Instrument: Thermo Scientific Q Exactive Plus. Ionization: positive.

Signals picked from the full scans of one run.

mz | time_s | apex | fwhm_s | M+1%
371.258 | 636 | 8.3e5 | 4 | -
757.807 | 636 | 7.2e5 | 3 | 128
570.683 | 636 | 6.1e5 | 5 | 67
733.116 | 636 | 5.9e5 | 5 | 92
353.247 | 636 | 5.7e5 | 4 | -
577.027 | 636 | 4.9e5 | 5 | -
464.285 | 637 | 5.3e5 | 4 | 26
576.822 | 638 | 2.2e6 | 4 | 57
568.309 | 638 | 1.2e6 | 5 | 65
552.833 | 638 | 1.0e6 | 4 | -
580.368 | 638 | 8.9e5 | 4 | -
547.084 | 638 | 6.2e5 | 6 | -
579.865 | 638 | 3.1e6 | 4 | -
565.603 | 638 | 2.8e6 | 6 | -
571.351 | 638 | 2.8e6 | 4 | -
565.353 | 638 | 2.6e6 | 6 | 72
575.608 | 638 | 2.6e6 | 4 | -
579.614 | 638 | 2.5e6 | 4 | 76
575.357 | 638 | 2.4e6 | 4 | 75
567.095 | 638 | 2.3e6 | 4 | -
571.100 | 638 | 2.2e6 | 4 | 82
566.844 | 638 | 1.9e6 | 4 | 79
591.034 | 638 | 1.2e6 | 5 | 121
561.096 | 638 | 1.1e6 | 6 | 58
566.105 | 638 | 8.8e5 | 5 | -
576.109 | 638 | 8.6e5 | 4 | -
571.853 | 638 | 8.6e5 | 3 | -
557.090 | 638 | 8.3e5 | 6 | -
552.583 | 638 | 7.8e5 | 5 | 83
548.577 | 638 | 7.0e5 | 5 | -
567.597 | 638 | 6.8e5 | 4 | -
548.326 | 638 | 6.4e5 | 6 | 71
585.358 | 638 | 6.4e5 | 5 | 59
772.482 | 638 | 5.3e5 | 3 | 130
484.244 | 639 | 4.9e5 | 7 | 26
559.333 | 640 | 7.5e5 | 6 | 71
576.609 | 641 | 3.1e6 | 5 | 36
590.871 | 641 | 3.0e6 | 3 | 49
576.359 | 641 | 2.9e6 | 8 | 62
595.629 | 641 | 2.9e6 | 3 | -
590.620 | 641 | 2.8e6 | 3 | 70
586.614 | 641 | 2.7e6 | 3 | -
582.357 | 641 | 2.4e6 | 4 | -
586.363 | 641 | 2.3e6 | 3 | 75
582.107 | 641 | 2.3e6 | 3 | 69
577.850 | 641 | 1.8e6 | 3 | 72
578.101 | 641 | 1.8e6 | 3 | 40
271.060 | 641 | 1.7e6 | 5 | 17
541.810 | 641 | 1.4e6 | 4 | 34
572.353 | 641 | 1.3e6 | 4 | -
568.096 | 641 | 1.1e6 | 5 | 49
570.312 | 641 | 1.1e6 | 8 | 48
572.102 | 641 | 1.0e6 | 6 | 77
563.589 | 641 | 9.3e5 | 4 | 64
587.115 | 641 | 8.7e5 | 3 | -
582.859 | 641 | 8.0e5 | 3 | -
567.846 | 641 | 8.0e5 | 6 | 63
563.840 | 641 | 7.8e5 | 4 | -
195.138 | 641 | 7.3e5 | 11 | -
559.583 | 641 | 7.2e5 | 5 | -
557.840 | 641 | 6.9e5 | 5 | 64
558.091 | 641 | 6.7e5 | 6 | -
465.887 | 641 | 6.1e5 | 3 | -
462.682 | 641 | 5.9e5 | 3 | -
466.088 | 641 | 5.1e5 | 3 | -
230.175 | 641 | 4.9e5 | 10 | -
787.157 | 641 | 4.9e5 | 4 | 120
462.482 | 641 | 4.8e5 | 3 | -
479.709 | 641 | 4.8e5 | 3 | -
598.835 | 642 | 1.8e6 | 4 | 61
590.321 | 642 | 1.2e6 | 4 | 52
605.709 | 642 | 9.0e5 | 6 | 95
163.039 | 642 | 1.9e6 | 6 | 9
488.714 | 642 | 5.1e5 | 4 | -
593.364 | 643 | 2.3e6 | 4 | -
601.877 | 643 | 2.2e6 | 4 | -
587.616 | 643 | 2.2e6 | 6 | 36
597.621 | 643 | 2.0e6 | 4 | -
589.107 | 643 | 2.0e6 | 4 | -
587.365 | 643 | 1.9e6 | 6 | 68
593.113 | 643 | 1.8e6 | 4 | 79
597.370 | 643 | 1.8e6 | 4 | 73
601.626 | 643 | 1.8e6 | 4 | 93
606.635 | 643 | 1.7e6 | 4 | -
588.856 | 643 | 1.6e6 | 4 | 80
462.233 | 643 | 9.0e5 | 5 | -
583.109 | 643 | 8.9e5 | 5 | 78
583.360 | 643 | 8.7e5 | 5 | -
574.596 | 643 | 8.1e5 | 5 | 66
574.847 | 643 | 7.9e5 | 5 | 21
570.590 | 643 | 7.4e5 | 4 | -
471.488 | 643 | 7.3e5 | 4 | -
474.893 | 643 | 7.2e5 | 3 | -
579.103 | 643 | 7.0e5 | 5 | -
488.514 | 643 | 6.9e5 | 5 | -
593.866 | 643 | 6.9e5 | 4 | -
589.609 | 643 | 6.8e5 | 4 | -
598.122 | 643 | 6.7e5 | 4 | -
570.339 | 643 | 6.5e5 | 6 | 69
602.379 | 643 | 6.3e5 | 4 | -
471.287 | 643 | 6.2e5 | 4 | -
474.692 | 643 | 6.1e5 | 3 | -
475.093 | 643 | 5.6e5 | 4 | -
471.688 | 643 | 5.5e5 | 3 | -
488.313 | 643 | 5.3e5 | 5 | -
478.097 | 643 | 4.7e5 | 3 | -
481.503 | 643 | 4.6e5 | 4 | -
629.361 | 645 | 4.0e6 | 4 | 65
617.642 | 645 | 1.4e6 | 4 | -
599.863 | 645 | 1.2e6 | 4 | 82
604.120 | 645 | 1.1e6 | 4 | 99
563.823 | 645 | 1.1e6 | 6 | -
612.335 | 645 | 8.8e5 | 5 | 68
592.325 | 645 | 8.1e5 | 9 | 68
480.293 | 645 | 7.6e5 | 4 | -
620.719 | 645 | 7.0e5 | 5 | 57
480.493 | 645 | 5.8e5 | 4 | -
555.310 | 645 | 4.6e5 | 6 | 38
617.141 | 646 | 4.0e6 | 4 | 5
616.890 | 646 | 3.4e6 | 4 | 86
598.622 | 646 | 2.1e6 | 5 | -
497.319 | 646 | 1.8e6 | 4 | -
497.119 | 646 | 1.8e6 | 4 | -
604.371 | 646 | 1.6e6 | 4 | 38
598.372 | 646 | 1.6e6 | 6 | 78
612.884 | 646 | 1.5e6 | 4 | 50
600.114 | 646 | 1.5e6 | 4 | 37
497.520 | 646 | 1.5e6 | 4 | -
608.627 | 646 | 1.4e6 | 4 | 43
620.848 | 646 | 1.4e6 | 4 | 63
612.633 | 646 | 1.4e6 | 4 | 75
608.376 | 646 | 1.3e6 | 4 | 76
483.698 | 646 | 8.1e5 | 4 | -
483.498 | 646 | 7.7e5 | 4 | -
594.365 | 646 | 7.5e5 | 6 | -
493.914 | 646 | 7.3e5 | 4 | -
497.720 | 646 | 7.1e5 | 3 | -
480.092 | 646 | 7.0e5 | 4 | -
487.103 | 646 | 6.9e5 | 4 | -
490.509 | 646 | 6.9e5 | 3 | -
581.596 | 646 | 6.9e5 | 4 | -
590.109 | 646 | 6.3e5 | 6 | -
585.853 | 646 | 6.2e5 | 4 | -
580.104 | 646 | 6.0e5 | 6 | -
589.859 | 646 | 5.9e5 | 6 | 75
486.903 | 646 | 5.9e5 | 4 | -
599.124 | 646 | 5.9e5 | 5 | -
483.899 | 646 | 5.5e5 | 4 | -
585.602 | 646 | 5.4e5 | 6 | 80
493.713 | 646 | 5.3e5 | 3 | -
487.304 | 646 | 4.9e5 | 4 | -
581.348 | 646 | 4.8e5 | 8 | 62
494.115 | 646 | 4.6e5 | 4 | -
609.328 | 647 | 1.9e6 | 5 | 38
628.147 | 647 | 4.1e6 | 4 | -
627.896 | 647 | 3.1e6 | 4 | 100
623.890 | 647 | 1.9e6 | 4 | 39
506.124 | 647 | 1.7e6 | 5 | -
615.377 | 647 | 1.6e6 | 4 | -
442.316 | 647 | 1.6e6 | 3 | 25
609.378 | 647 | 1.5e6 | 5 | 85
505.924 | 647 | 1.5e6 | 5 | -
628.648 | 647 | 1.4e6 | 4 | -
619.634 | 647 | 1.4e6 | 4 | 37
623.640 | 647 | 1.3e6 | 4 | 87
506.325 | 647 | 1.2e6 | 5 | -
611.120 | 647 | 1.2e6 | 4 | -
619.383 | 647 | 1.2e6 | 4 | 82
371.258 | 647 | 1.1e6 | 4 | 28
615.126 | 647 | 1.1e6 | 4 | 110
492.503 | 647 | 9.5e5 | 4 | -
610.869 | 647 | 8.8e5 | 4 | 102
492.302 | 647 | 8.6e5 | 4 | -
488.897 | 647 | 8.4e5 | 4 | -
495.908 | 647 | 8.1e5 | 4 | -
499.314 | 647 | 7.9e5 | 4 | -
496.109 | 647 | 6.4e5 | 4 | -
635.060 | 647 | 6.3e5 | 4 | 112
495.708 | 647 | 6.0e5 | 4 | -
502.518 | 647 | 6.0e5 | 4 | -
506.526 | 647 | 5.9e5 | 5 | -
610.131 | 647 | 5.8e5 | 5 | -
502.920 | 647 | 5.7e5 | 4 | -
499.514 | 647 | 5.6e5 | 4 | -
615.879 | 647 | 5.6e5 | 4 | -
499.113 | 647 | 5.6e5 | 4 | -
389.268 | 647 | 5.5e5 | 4 | -
591.111 | 647 | 4.9e5 | 6 | -
609.629 | 648 | 1.8e6 | 5 | -
489.098 | 648 | 9.6e5 | 4 | -
502.719 | 648 | 8.5e5 | 4 | -
605.122 | 648 | 7.8e5 | 5 | 66
605.373 | 648 | 7.6e5 | 4 | -
492.704 | 648 | 7.3e5 | 4 | -
614.338 | 648 | 7.1e5 | 7 | 68
489.299 | 648 | 7.1e5 | 4 | -
596.859 | 648 | 6.5e5 | 4 | 25
601.116 | 648 | 6.0e5 | 5 | -
596.609 | 648 | 5.9e5 | 4 | 92
600.865 | 648 | 5.6e5 | 5 | 85
